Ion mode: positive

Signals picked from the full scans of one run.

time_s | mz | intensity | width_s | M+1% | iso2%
422 | 290.140 | 2.8e3 | 3 | - | -
422 | 229.143 | 3.7e3 | 3 | - | -
422 | 500.245 | 3.4e3 | 4 | - | -
422 | 514.333 | 2.6e3 | 3 | 73 | -
422 | 550.297 | 2.1e3 | 3 | - | -
423 | 522.322 | 1.4e4 | 2 | 50 | -
423 | 623.285 | 3.0e3 | 5 | 26 | -
423 | 332.133 | 2.2e3 | 4 | - | -
423 | 631.326 | 9.1e3 | 3 | 26 | -
423 | 530.377 | 4.9e3 | 3 | - | -
423 | 614.334 | 4.5e3 | 3 | 33 | -
423 | 303.191 | 3.8e3 | 4 | 47 | -
423 | 541.290 | 2.6e3 | 2 | 52 | -
423 | 324.638 | 2.0e3 | 4 | - | -
423 | 506.359 | 1.3e4 | 3 | 28 | -
423 | 323.638 | 1.3e4 | 3 | 31 | -
423 | 625.313 | 1.1e4 | 3 | - | -
423 | 282.669 | 7.2e3 | 4 | - | -
423 | 524.907 | 6.8e3 | 2 | - | -
423 | 592.346 | 6.6e3 | 4 | 36 | 21
423 | 294.187 | 4.5e3 | 3 | - | -
423 | 646.279 | 4.2e3 | 3 | 61 | 45
423 | 258.130 | 3.2e3 | 5 | - | -
423 | 667.309 | 2.7e3 | 9 | 30 | -
423 | 370.364 | 2.5e3 | 4 | - | -
423 | 693.295 | 2.2e3 | 4 | - | -
423 | 177.956 | 2.2e3 | 5 | - | -
423 | 312.160 | 2.0e3 | 3 | - | -
424 | 332.625 | 5.3e3 | 3 | 37 | -
424 | 315.650 | 4.7e3 | 4 | 39 | -
424 | 734.564 | 4.3e3 | 4 | - | -
424 | 554.333 | 3.6e3 | 3 | 64 | -
424 | 630.306 | 3.6e3 | 3 | - | -
424 | 283.175 | 3.0e3 | 2 | - | -
424 | 552.328 | 2.7e3 | 3 | 57 | -
424 | 535.356 | 2.4e3 | 3 | 73 | -
424 | 333.625 | 2.2e3 | 4 | - | -
424 | 735.414 | 8.7e3 | 3 | 40 | 11
424 | 626.305 | 5.4e3 | 4 | - | -
424 | 427.302 | 4.0e3 | 2 | - | -
424 | 311.160 | 3.7e3 | 3 | - | -
424 | 512.415 | 2.2e3 | 4 | - | -
424 | 359.238 | 2.4e3 | 2 | - | -
424 | 280.095 | 2.3e3 | 2 | - | -
424 | 600.402 | 2.2e3 | 3 | - | -
425 | 604.434 | 2.4e3 | 8 | - | -
425 | 603.540 | 5.1e3 | 3 | - | -
425 | 790.553 | 2.9e3 | 9 | - | -
426 | 468.441 | 8.3e3 | 3 | 31 | -
426 | 229.142 | 3.5e3 | 2 | - | -
426 | 354.287 | 3.3e3 | 11 | - | -
426 | 255.945 | 6.6e3 | 14 | 30 | -
426 | 238.943 | 2.7e3 | 50 | - | -
426 | 218.148 | 2.5e3 | 2 | - | -
427 | 429.326 | 2.5e3 | 3 | - | -
427 | 239.966 | 5.5e3 | 3 | - | -
427 | 385.291 | 2.8e3 | 4 | - | -
427 | 413.784 | 2.2e3 | 69 | - | -
428 | 341.265 | 6.1e3 | 3 | 20 | -
428 | 560.417 | 2.4e3 | 11 | - | -
428 | 280.263 | 2.0e3 | 4 | - | -
428 | 508.340 | 6.0e3 | 4 | 26 | -
428 | 115.963 | 5.8e3 | 154 | - | -
428 | 297.240 | 4.4e3 | 5 | 20 | -
428 | 236.073 | 2.1e3 | 6 | - | -
428 | 427.302 | 3.9e3 | 4 | - | -
429 | 239.962 | 4.7e3 | 3 | - | -
429 | 399.770 | 3.2e3 | 68 | - | -
429 | 472.362 | 4.3e3 | 14 | - | -
429 | 572.369 | 2.8e3 | 3 | 41 | -
429 | 239.966 | 5.2e3 | 4 | - | -
430 | 217.104 | 7.7e3 | 8 | - | -
430 | 294.670 | 3.0e3 | 4 | 44 | -
430 | 124.958 | 2.6e3 | 37 | - | -
430 | 266.935 | 2.9e3 | 10 | - | -
430 | 243.922 | 2.2e3 | 18 | - | -
430 | 174.956 | 2.5e3 | 86 | - | -
431 | 117.959 | 2.6e3 | 124 | - | -
431 | 341.304 | 2.6e3 | 10 | - | -
431 | 559.383 | 2.1e3 | 39 | - | -
431 | 197.916 | 2.4e3 | 76 | - | -
431 | 225.911 | 7.9e3 | 70 | - | -
431 | 232.890 | 3.6e3 | 24 | - | -
431 | 713.444 | 2.5e3 | 29 | - | -
431 | 82.013 | 2.1e3 | 2 | - | -
432 | 273.917 | 4.5e3 | 8 | - | -
432 | 486.115 | 2.9e3 | 3 | - | -
432 | 409.292 | 2.0e3 | 3 | - | -
432 | 412.777 | 2.2e3 | 58 | - | -
432 | 280.095 | 2.1e3 | 9 | - | -
433 | 341.178 | 5.3e3 | 3 | 20 | -
433 | 303.231 | 9.7e3 | 3 | 21 | -
433 | 526.314 | 5.7e3 | 10 | 28 | -
433 | 300.288 | 3.8e3 | 3 | - | -
433 | 524.242 | 2.0e3 | 3 | - | -
434 | 466.549 | 1.0e4 | 2 | - | -
434 | 735.416 | 1.0e4 | 3 | 39 | -
434 | 504.277 | 9.3e3 | 3 | 24 | -
434 | 294.316 | 4.6e3 | 3 | 27 | -
434 | 461.233 | 4.2e3 | 3 | 24 | -
434 | 752.532 | 3.9e3 | 11 | - | -
434 | 522.248 | 3.8e3 | 4 | - | -
434 | 550.282 | 2.5e3 | 3 | 44 | -
434 | 252.643 | 9.9e3 | 4 | 30 | -
434 | 273.914 | 3.7e3 | 5 | - | -
435 | 510.392 | 5.9e3 | 4 | - | -
435 | 733.401 | 5.7e3 | 3 | 39 | -
435 | 118.064 | 1.3e4 | 5 | - | -
435 | 508.375 | 7.6e3 | 4 | 26 | -
435 | 388.392 | 5.9e3 | 4 | 30 | -
436 | 374.301 | 3.6e3 | 4 | - | -
437 | 279.233 | 3.0e3 | 3 | - | -
437 | 338.344 | 2.2e3 | 4 | - | -
437 | 472.359 | 4.3e3 | 5 | - | -
437 | 236.073 | 2.5e3 | 5 | - | -
438 | 516.381 | 3.0e3 | 4 | - | -
438 | 482.417 | 7.2e3 | 4 | 29 | -
438 | 751.416 | 4.9e3 | 3 | - | -
438 | 111.019 | 2.4e3 | 18 | - | -
438 | 751.408 | 5.7e3 | 2 | - | -
439 | 273.917 | 3.8e3 | 2 | - | -
439 | 492.345 | 5.1e3 | 4 | - | -
439 | 752.550 | 4.1e3 | 1 | - | -
440 | 229.139 | 4.4e3 | 22 | - | -
440 | 606.554 | 3.1e3 | 26 | - | -
440 | 266.939 | 2.3e3 | 2 | - | -
440 | 377.267 | 2.2e3 | 3 | - | -
440 | 162.102 | 2.1e3 | 46 | - | -
441 | 111.091 | 2.5e3 | 3 | - | -
441 | 337.272 | 2.3e3 | 5 | - | -
441 | 311.254 | 4.5e3 | 6 | 20 | -
441 | 273.914 | 3.7e3 | 4 | - | -
441 | 407.271 | 2.6e3 | 5 | 30 | -
441 | 382.439 | 2.0e3 | 3 | - | -
442 | 437.188 | 4.9e3 | 4 | - | -
442 | 478.327 | 2.4e3 | 34 | - | -
442 | 239.962 | 2.5e3 | 5 | - | -
442 | 245.099 | 2.2e3 | 25 | - | -
442 | 216.083 | 2.0e3 | 5 | - | -
444 | 280.098 | 2.6e3 | 2 | - | -
444 | 753.561 | 2.1e3 | 4 | - | -
444 | 751.394 | 3.1e3 | 2 | 36 | -
444 | 111.020 | 2.7e3 | 4 | - | -
444 | 735.417 | 1.2e4 | 3 | 39 | -
444 | 217.104 | 8.6e3 | 10 | - | -
444 | 186.981 | 5.2e3 | 50 | - | -
444 | 383.204 | 2.8e3 | 3 | - | -
444 | 461.285 | 2.4e3 | 5 | - | -
444 | 559.388 | 2.3e3 | 3 | - | -
444 | 604.433 | 2.1e3 | 3 | - | -
445 | 355.282 | 3.6e3 | 14 | - | -
445 | 91.008 | 2.4e3 | 52 | - | -
445 | 762.603 | 2.1e3 | 3 | - | -
445 | 169.047 | 2.0e3 | 8 | - | -
445 | 215.092 | 5.1e3 | 206 | - | -
446 | 273.917 | 3.3e3 | 2 | - | -
446 | 182.961 | 4.7e3 | 92 | - | -
447 | 176.952 | 2.1e3 | 52 | - | -
447 | 546.486 | 7.1e3 | 12 | 33 | -
447 | 258.130 | 2.4e3 | 16 | - | -
448 | 311.237 | 4.0e3 | 3 | - | -
448 | 606.558 | 3.1e3 | 6 | - | -
448 | 280.095 | 2.7e3 | 5 | - | -
448 | 601.519 | 2.2e3 | 34 | - | -
448 | 506.360 | 2.0e3 | 22 | - | -
448 | 373.212 | 5.3e3 | 3 | - | -
448 | 387.164 | 3.1e3 | 3 | 30 | -
448 | 435.180 | 2.7e3 | 3 | - | -
448 | 125.085 | 8.2e3 | 50 | - | -
448 | 201.974 | 4.0e3 | 94 | - | -
448 | 351.216 | 2.6e3 | 3 | - | -
448 | 746.570 | 2.3e3 | 21 | - | -
448 | 417.260 | 2.2e3 | 4 | - | -
448 | 622.445 | 2.2e3 | 24 | - | -
448 | 429.336 | 2.1e3 | 11 | - | -
448 | 453.164 | 2.0e3 | 11 | - | -
449 | 199.188 | 5.9e3 | 61 | - | -
449 | 383.279 | 3.4e3 | 4 | - | -
449 | 762.589 | 2.4e3 | 24 | - | -
449 | 378.297 | 6.5e3 | 5 | 21 | -
449 | 725.551 | 2.9e3 | 25 | - | -
450 | 396.457 | 4.0e3 | 3 | - | -
450 | 111.091 | 3.4e3 | 9 | - | -
450 | 679.418 | 3.3e3 | 3 | 40 | -
450 | 305.157 | 2.8e3 | 29 | - | -
450 | 256.263 | 1.0e4 | 5 | 19 | -
450 | 236.073 | 2.6e3 | 8 | - | -
450 | 198.941 | 1.2e4 | 1 | - | -
450 | 280.099 | 7.8e3 | 4 | - | -
450 | 382.316 | 3.5e3 | 1 | - | -
450 | 159.028 | 2.5e3 | 30 | - | -
450 | 147.089 | 2.0e3 | 8 | - | -
451 | 118.121 | 1.4e4 | 18 | - | -
451 | 437.194 | 5.5e3 | 20 | - | -
451 | 744.555 | 5.3e3 | 23 | 34 | -
451 | 735.571 | 4.1e3 | 23 | - | -
451 | 359.241 | 3.6e3 | 29 | - | -
451 | 756.548 | 2.8e3 | 7 | - | -
451 | 273.914 | 2.4e3 | 4 | - | -
451 | 560.411 | 3.1e3 | 10 | 40 | -
451 | 783.567 | 2.9e3 | 6 | - | -
451 | 781.555 | 2.6e3 | 10 | - | -
451 | 365.134 | 2.2e3 | 33 | - | -
451 | 832.583 | 2.1e3 | 5 | - | -
451 | 473.364 | 2.2e3 | 26 | - | -
452 | 133.063 | 4.4e3 | 132 | - | -
452 | 718.554 | 2.6e3 | 3 | - | -
452 | 384.311 | 2.2e3 | 6 | - | -
452 | 311.152 | 2.0e3 | 2 | - | -
453 | 237.219 | 3.5e3 | 3 | - | -
453 | 352.175 | 2.0e3 | 3 | - | -
453 | 606.549 | 3.3e3 | 2 | - | -
453 | 753.361 | 9.1e3 | 3 | 41 | 45
453 | 360.208 | 5.1e3 | 3 | 64 | -
453 | 601.517 | 2.2e3 | 25 | - | -
454 | 377.185 | 1.1e4 | 3 | 45 | -
454 | 714.740 | 9.2e3 | 2 | - | -
454 | 159.076 | 8.7e3 | 3 | - | -
454 | 804.399 | 7.0e3 | 3 | 41 | -
454 | 473.416 | 6.2e3 | 2 | - | -
454 | 378.183 | 5.6e3 | 3 | 42 | -
454 | 755.494 | 5.6e3 | 3 | 59 | -
454 | 325.138 | 5.3e3 | 3 | - | -
454 | 703.448 | 4.8e3 | 3 | 45 | -
454 | 529.256 | 4.0e3 | 3 | 31 | -
454 | 578.417 | 2.3e3 | 4 | - | -
454 | 490.216 | 2.2e3 | 3 | - | -
454 | 796.546 | 1.4e4 | 3 | 45 | 14
454 | 742.779 | 8.6e3 | 1 | - | -
454 | 341.304 | 3.5e3 | 20 | - | -
454 | 623.315 | 3.2e3 | 16 | - | -
454 | 583.321 | 3.1e3 | 10 | 35 | 68
454 | 601.520 | 2.7e3 | 3 | - | -
454 | 588.446 | 2.3e3 | 4 | 42 | -
455 | 111.020 | 2.4e3 | 2 | - | -
455 | 712.451 | 8.6e3 | 2 | 72 | -
455 | 221.154 | 7.9e3 | 3 | - | -
455 | 717.892 | 6.4e3 | 2 | - | -
455 | 447.248 | 6.3e3 | 13 | - | -
455 | 235.169 | 5.0e3 | 3 | - | -
455 | 628.538 | 4.7e3 | 61 | - | -
455 | 367.188 | 2.9e3 | 3 | 51 | -
455 | 203.105 | 2.8e3 | 3 | - | -
455 | 428.171 | 2.5e3 | 3 | - | -
455 | 386.252 | 2.0e3 | 3 | - | -
455 | 327.215 | 1.4e4 | 3 | 34 | 18
455 | 669.418 | 1.0e4 | 5 | 34 | 9
455 | 411.181 | 9.1e3 | 4 | 25 | -
455 | 407.255 | 7.6e3 | 11 | - | -
455 | 704.577 | 5.1e3 | 25 | - | -
455 | 687.390 | 4.4e3 | 3 | 46 | 49
455 | 592.469 | 3.1e3 | 40 | 30 | -
455 | 277.178 | 3.0e3 | 3 | - | -
455 | 207.136 | 2.9e3 | 3 | - | -
455 | 417.198 | 2.0e3 | 3 | - | -
456 | 783.571 | 7.0e3 | 3 | - | -
456 | 705.587 | 6.9e3 | 40 | - | -
456 | 828.544 | 4.5e3 | 3 | - | -
456 | 365.162 | 4.2e3 | 3 | - | -
456 | 484.435 | 4.1e3 | 2 | 35 | -
456 | 429.156 | 3.3e3 | 4 | 28 | -
456 | 218.151 | 2.8e3 | 31 | - | -
456 | 358.166 | 2.4e3 | 3 | - | -
456 | 510.448 | 3.0e3 | 4 | 40 | -
456 | 629.547 | 3.0e3 | 66 | 35 | -
456 | 718.544 | 3.0e3 | 3 | - | -
456 | 506.495 | 2.9e3 | 21 | - | -
457 | 731.370 | 3.9e3 | 3 | 44 | -
457 | 484.469 | 3.5e3 | 3 | - | -
457 | 625.518 | 2.2e3 | 73 | - | -
457 | 111.091 | 3.3e3 | 3 | - | -
457 | 746.576 | 2.8e3 | 4 | - | -
457 | 171.148 | 2.2e3 | 25 | - | -
457 | 425.286 | 1.2e4 | 3 | 22 | -
457 | 410.472 | 4.9e3 | 3 | 29 | -
457 | 633.520 | 4.0e3 | 4 | 32 | -
457 | 448.363 | 2.1e3 | 3 | - | -
458 | 284.295 | 2.1e3 | 6 | - | -
458 | 655.499 | 2.3e3 | 5 | - | -
458 | 359.237 | 3.9e3 | 6 | - | -
458 | 606.554 | 3.7e3 | 9 | - | -
458 | 243.883 | 2.5e3 | 25 | - | -
458 | 414.275 | 2.0e3 | 3 | - | -
458 | 284.292 | 2.0e3 | 4 | - | -
459 | 271.158 | 2.3e3 | 6 | - | -
459 | 118.121 | 1.4e4 | 2 | - | -
459 | 560.418 | 3.6e3 | 9 | 43 | -
459 | 751.411 | 2.0e3 | 3 | - | -
459 | 766.533 | 2.0e3 | 2 | - | -
459 | 136.086 | 2.0e3 | 50 | - | -
460 | 331.262 | 1.1e4 | 3 | 21 | -
460 | 230.141 | 2.4e3 | 7 | - | -
460 | 284.910 | 4.4e3 | 54 | - | -
460 | 790.553 | 3.7e3 | 32 | - | -
461 | 376.318 | 3.6e3 | 5 | 25 | -
461 | 220.023 | 3.0e3 | 34 | - | -
461 | 745.558 | 2.4e3 | 8 | - | -
461 | 731.602 | 2.0e3 | 23 | 58 | -
461 | 245.227 | 7.7e3 | 3 | 18 | -
461 | 319.195 | 6.3e3 | 3 | - | -
461 | 387.181 | 4.3e3 | 4 | 24 | -
461 | 281.247 | 3.3e3 | 3 | - | -
461 | 325.211 | 3.2e3 | 3 | - | -
461 | 746.569 | 3.1e3 | 4 | - | -
461 | 271.151 | 2.3e3 | 6 | - | -
462 | 577.519 | 5.4e3 | 66 | 52 | -
462 | 445.335 | 4.2e3 | 60 | - | -
462 | 344.238 | 2.7e3 | 4 | - | -
462 | 833.585 | 2.6e3 | 6 | - | -
462 | 360.220 | 2.2e3 | 2 | - | -
462 | 230.138 | 2.1e3 | 6 | - | -
462 | 239.149 | 2.1e3 | 1 | - | -
462 | 740.532 | 2.0e3 | 6 | - | -
462 | 245.224 | 6.8e3 | 4 | 21 | -
462 | 280.095 | 4.3e3 | 21 | - | -
462 | 604.536 | 3.8e3 | 51 | - | -
462 | 814.634 | 3.1e3 | 40 | - | -
462 | 784.579 | 2.5e3 | 1 | - | -
462 | 383.278 | 5.1e3 | 12 | - | -
462 | 762.590 | 3.5e3 | 19 | - | -
462 | 236.073 | 3.0e3 | 1 | - | -
462 | 909.544 | 2.6e3 | 26 | 57 | -
462 | 546.486 | 8.3e3 | 8 | 38 | -
462 | 457.349 | 2.8e3 | 5 | 39 | -
462 | 274.273 | 2.3e3 | 33 | - | -
463 | 605.550 | 9.2e3 | 162 | - | -
463 | 790.554 | 3.9e3 | 2 | - | -
463 | 603.533 | 9.6e3 | 62 | - | -
463 | 220.026 | 3.2e3 | 2 | - | -
463 | 627.534 | 1.1e4 | 72 | - | -
464 | 746.579 | 3.2e3 | 6 | - | -
464 | 726.554 | 2.5e3 | 10 | - | -
464 | 718.569 | 3.4e3 | 9 | - | -
464 | 313.273 | 1.1e4 | 3 | 19 | -
464 | 415.235 | 2.0e3 | 2 | 41 | -
465 | 762.601 | 3.6e3 | 5 | - | -
465 | 424.489 | 4.2e3 | 3 | - | -
466 | 258.130 | 3.3e3 | 25 | - | -
466 | 230.141 | 2.6e3 | 5 | - | -
466 | 909.546 | 2.5e3 | 12 | - | -
466 | 829.561 | 2.7e3 | 2 | - | -
467 | 610.183 | 2.0e3 | 39 | 62 | -
468 | 280.098 | 4.0e3 | 3 | - | -
468 | 218.151 | 3.1e3 | 8 | - | -
468 | 301.181 | 2.4e3 | 15 | - | -
468 | 365.132 | 2.2e3 | 3 | - | -
468 | 217.104 | 9.9e3 | 16 | - | -
468 | 559.131 | 6.7e3 | 3 | - | -
468 | 437.188 | 6.4e3 | 4 | - | -
468 | 719.566 | 2.5e3 | 8 | - | -
468 | 337.104 | 4.9e3 | 41 | 20 | -
468 | 561.133 | 2.2e3 | 3 | 32 | -
468 | 796.518 | 2.1e3 | 4 | - | -
468 | 552.405 | 2.8e3 | 4 | - | -
468 | 104.106 | 2.6e3 | 32 | - | -
468 | 622.446 | 2.5e3 | 2 | - | -
468 | 429.341 | 2.3e3 | 8 | - | -
468 | 561.126 | 2.1e3 | 3 | 34 | -
469 | 414.268 | 2.6e3 | 11 | - | -
469 | 553.312 | 2.1e3 | 56 | - | -
469 | 702.538 | 2.1e3 | 48 | - | -
469 | 597.341 | 2.1e3 | 41 | - | -
469 | 245.099 | 2.8e3 | 34 | - | -
469 | 666.471 | 2.2e3 | 48 | - | -
469 | 721.404 | 3.0e3 | 3 | - | -
469 | 534.390 | 2.6e3 | 79 | - | -
469 | 164.117 | 2.5e3 | 38 | - | -
470 | 339.288 | 8.9e3 | 12 | 24 | -
470 | 357.300 | 3.5e3 | 3 | - | -
470 | 540.449 | 2.8e3 | 5 | - | -
470 | 265.253 | 2.5e3 | 4 | - | -
470 | 243.883 | 2.3e3 | 21 | - | -
470 | 379.281 | 3.5e3 | 3 | - | -
470 | 92.005 | 2.1e3 | 18 | - | -
470 | 746.567 | 3.6e3 | 4 | - | -
470 | 92.503 | 2.7e3 | 31 | - | -
470 | 719.579 | 2.3e3 | 20 | - | -
470 | 538.484 | 2.2e3 | 3 | - | -
471 | 722.510 | 3.3e3 | 25 | - | -
471 | 69.994 | 3.2e3 | 96 | - | -
471 | 230.141 | 2.9e3 | 10 | - | -
471 | 91.504 | 1.4e4 | 31 | - | -
471 | 781.556 | 9.5e3 | 32 | - | -
471 | 489.361 | 8.8e3 | 80 | - | -
471 | 307.263 | 8.8e3 | 3 | 20 | -
471 | 363.181 | 5.9e3 | 3 | 22 | -
471 | 766.543 | 4.2e3 | 16 | - | -
471 | 578.417 | 3.9e3 | 47 | - | -
471 | 165.989 | 9.6e3 | 93 | - | -
471 | 438.504 | 7.2e3 | 3 | 33 | -
471 | 100.956 | 6.5e3 | 96 | - | -
471 | 91.008 | 3.2e3 | 32 | - | -
471 | 798.546 | 3.1e3 | 8 | - | -
472 | 248.055 | 3.2e3 | 20 | - | -
472 | 745.558 | 2.5e3 | 14 | - | -
472 | 457.348 | 2.5e3 | 4 | 44 | -
472 | 99.513 | 1.3e4 | 31 | - | -
472 | 271.154 | 2.4e3 | 3 | - | -
472 | 355.067 | 3.0e3 | 3 | 33 | -
473 | 362.237 | 4.1e3 | 46 | - | -
